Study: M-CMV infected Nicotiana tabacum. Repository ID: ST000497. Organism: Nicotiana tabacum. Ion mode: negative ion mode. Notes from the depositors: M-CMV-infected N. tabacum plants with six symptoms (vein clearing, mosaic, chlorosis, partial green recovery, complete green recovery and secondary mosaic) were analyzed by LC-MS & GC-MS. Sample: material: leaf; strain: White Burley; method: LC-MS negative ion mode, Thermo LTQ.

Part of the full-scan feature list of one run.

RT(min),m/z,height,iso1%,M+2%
0.66,245.0,5.1e3,-,-
0.67,287.0,1.2e4,-,-
0.67,247.0,5.3e3,-,-
0.67,249.1,1.7e5,7,4
0.67,411.1,4.1e4,14,13
0.67,248.3,2.9e4,-,-
0.67,286.0,2.4e4,-,-
0.67,145.1,2.1e4,-,-
0.67,268.0,1.4e4,-,-
0.67,332.1,1.1e4,-,-
0.67,449.0,8.5e3,21,-
0.67,636.1,8.0e3,-,-
0.67,117.1,7.0e3,-,-
0.67,118.1,6.5e3,-,-
0.67,448.1,5.8e3,-,-
0.67,305.1,5.8e3,-,-
0.67,635.1,5.4e3,-,-
0.67,409.1,5.2e3,-,-
0.67,386.9,4.9e3,-,-
0.67,388.0,4.7e3,-,-
0.67,735.9,4.6e3,59,-
0.67,511.1,4.5e3,-,-
0.67,378.1,4.5e3,-,-
0.68,186.1,5.0e5,8,3
0.68,185.2,1.8e5,-,-
0.68,373.1,1.0e5,21,7
0.68,232.1,6.1e4,17,6
0.68,191.0,5.9e4,13,8
0.68,222.1,3.9e4,-,-
0.68,372.1,3.8e4,-,-
0.68,184.2,3.3e4,-,-
0.68,366.1,2.3e4,31,11
0.68,224.0,2.1e4,-,-
0.68,167.1,1.9e4,-,-
0.68,410.2,1.8e4,-,-
0.68,105.0,1.7e4,14,-
0.68,381.3,1.4e4,19,-
0.68,231.1,1.3e4,-,-
0.68,225.0,1.2e4,-,-
0.68,404.0,1.2e4,-,-
0.68,168.2,1.1e4,-,-
0.68,149.1,9.6e3,-,-
0.68,183.3,9.4e3,-,-
0.68,129.0,8.9e3,-,-
0.68,371.1,8.5e3,-,-
0.68,221.1,8.1e3,-,-
0.68,380.3,7.7e3,-,-
0.68,270.0,7.3e3,-,-
0.68,166.1,7.1e3,-,-
0.68,349.0,6.2e3,-,-
0.68,104.0,5.7e3,-,-
0.68,83.0,5.3e3,-,-
0.68,148.1,5.0e3,-,-
0.68,284.2,4.6e3,-,-
0.69,179.1,1.4e5,6,4
0.69,133.0,7.5e4,6,-
0.69,99.0,1.9e4,-,-
0.69,123.2,1.4e4,-,-
0.69,209.1,1.1e4,-,-
0.69,215.1,1.0e4,-,-
0.69,92.1,8.9e3,-,-
0.69,433.1,8.7e3,36,-
0.69,278.9,8.1e3,-,-
0.69,285.0,6.6e3,-,-
0.69,395.1,6.4e3,36,-
0.69,341.1,4.7e3,-,-
0.70,242.1,3.1e4,11,-
0.70,151.1,7.1e3,-,-
0.70,208.0,5.8e3,-,-
0.70,272.1,4.4e3,-,-
0.70,87.0,1.3e4,-,-
0.71,121.1,7.1e3,-,-
0.72,103.1,5.1e3,-,-
0.72,364.0,4.5e3,-,-
0.73,160.9,9.0e4,-,-
0.73,260.7,2.0e4,-,-
0.73,200.8,8.2e3,21,-
0.73,137.0,6.0e3,-,-
0.73,298.8,6.0e3,-,-
0.74,355.2,7.5e3,35,-
0.74,218.8,6.5e3,-,-
0.74,354.2,4.8e3,-,-
0.74,119.0,1.1e4,-,-
0.74,259.0,9.9e3,-,-
0.74,260.2,8.0e3,-,-
0.74,114.1,6.2e3,-,-
0.75,415.2,2.4e4,24,8
0.75,453.1,8.3e3,31,20
0.75,437.1,5.2e3,41,-
0.76,253.1,1.7e4,-,-
0.78,158.1,5.5e3,-,-
0.82,341.1,2.4e4,14,-
0.84,88.2,6.2e3,-,-
0.87,116.1,1.1e4,-,-
0.87,89.1,2.8e4,-,-
0.88,174.1,5.2e3,-,-
0.90,304.0,8.7e3,12,-
0.94,329.1,4.5e3,18,-
1.00,222.7,1.9e4,-,-
1.03,305.0,7.5e3,12,5
1.07,151.0,3.4e5,6,5
1.07,209.0,1.6e4,21,24
1.07,343.1,9.9e3,30,25
1.07,268.8,7.9e3,12,10
1.07,312.7,6.4e3,-,-
1.08,405.1,5.4e3,14,7
1.16,405.1,1.2e4,16,4
1.17,218.0,8.0e4,10,6
1.17,246.8,1.9e4,11,-
1.18,309.2,1.5e4,12,-
1.18,180.1,8.1e3,-,-
1.21,168.0,2.5e4,12,-
1.22,187.1,6.2e3,-,-
1.22,88.3,4.5e3,-,-
1.27,244.0,1.4e4,13,8
1.28,297.1,6.2e3,16,-
1.33,328.9,7.6e3,17,6
1.37,243.0,1.0e5,12,3
1.37,315.1,1.9e4,11,5
1.37,111.1,8.2e3,-,-
1.37,487.0,4.5e3,18,5
1.38,306.1,2.3e4,20,9
1.38,279.0,9.2e3,13,-
1.38,377.0,8.4e3,21,4
1.38,191.0,8.3e3,-,-
1.38,281.1,4.4e3,-,-
1.39,133.0,5.9e5,6,-
1.39,344.1,2.4e4,13,3
1.40,130.2,2.0e4,-,-
1.41,341.2,5.1e3,27,-
1.42,218.1,5.7e4,13,2
1.42,281.1,4.5e3,18,-
1.43,237.0,1.4e4,10,-
1.45,243.0,5.4e4,10,6
1.45,346.0,1.8e4,17,3
1.48,353.0,6.0e3,22,-
1.51,515.1,5.4e3,26,5
1.56,285.1,7.5e3,16,-
1.57,419.2,4.8e3,19,-
1.57,385.1,1.9e4,19,5
1.57,138.0,9.5e3,18,-
1.58,282.0,3.4e4,-,-
1.59,353.1,1.2e4,22,18
1.59,299.0,1.2e4,15,-
1.60,134.0,1.4e5,8,-
1.60,196.9,2.4e4,9,-
1.61,260.9,6.7e3,12,-
1.61,293.1,6.1e3,-,-
1.64,331.1,5.0e3,-,-
1.66,293.2,8.8e3,14,-
1.66,446.2,5.3e3,-,-
1.67,309.1,1.2e4,21,-
1.71,251.0,7.4e3,11,-
1.72,328.0,2.6e4,14,-
1.72,330.1,9.4e3,16,-
1.72,355.0,9.3e3,17,-
1.73,136.0,4.6e3,-,-
1.74,187.1,4.8e3,-,-
1.78,263.0,6.3e3,17,-
1.78,343.1,4.6e3,20,-
1.79,251.2,5.9e3,-,-
1.80,251.0,2.2e4,11,-
1.80,307.2,8.6e3,14,-
1.87,354.9,1.9e4,21,5
1.91,172.1,1.7e5,10,1
1.91,342.0,6.0e3,30,22
1.92,171.1,9.4e4,-,-
1.92,170.1,5.8e4,-,-
1.92,169.1,1.6e4,-,-
1.92,146.0,6.8e3,-,-
1.93,353.2,2.1e4,19,-
1.94,164.0,9.7e4,16,-
1.94,337.2,2.9e4,17,4
2.01,241.1,5.4e3,23,-
2.02,186.1,1.4e4,-,-
2.07,353.1,4.5e3,21,8
2.11,182.0,4.5e3,-,-
2.15,367.2,2.6e4,21,5
2.15,188.1,6.9e3,17,-
2.16,416.3,3.7e4,-,-
2.17,208.1,1.3e6,12,2
2.17,417.1,2.4e5,22,5
2.17,207.1,8.8e4,-,-
2.17,254.0,3.0e4,-,-
2.17,648.4,1.4e4,66,29
2.17,439.3,1.3e4,34,10
2.17,664.4,1.2e4,41,13
2.17,253.2,6.2e3,-,-
2.17,455.3,5.3e3,30,12
2.17,626.9,4.7e3,23,-
2.18,415.4,8.2e3,-,-
2.19,203.1,2.5e4,15,-
2.20,91.0,3.9e4,-,-
2.29,368.0,1.2e4,19,3
2.29,337.2,6.5e3,23,-
2.37,526.0,1.9e4,25,6
2.40,367.9,2.5e4,21,3
2.40,350.2,1.2e4,18,-
2.41,299.1,9.6e3,16,-
2.42,337.1,1.7e4,18,4
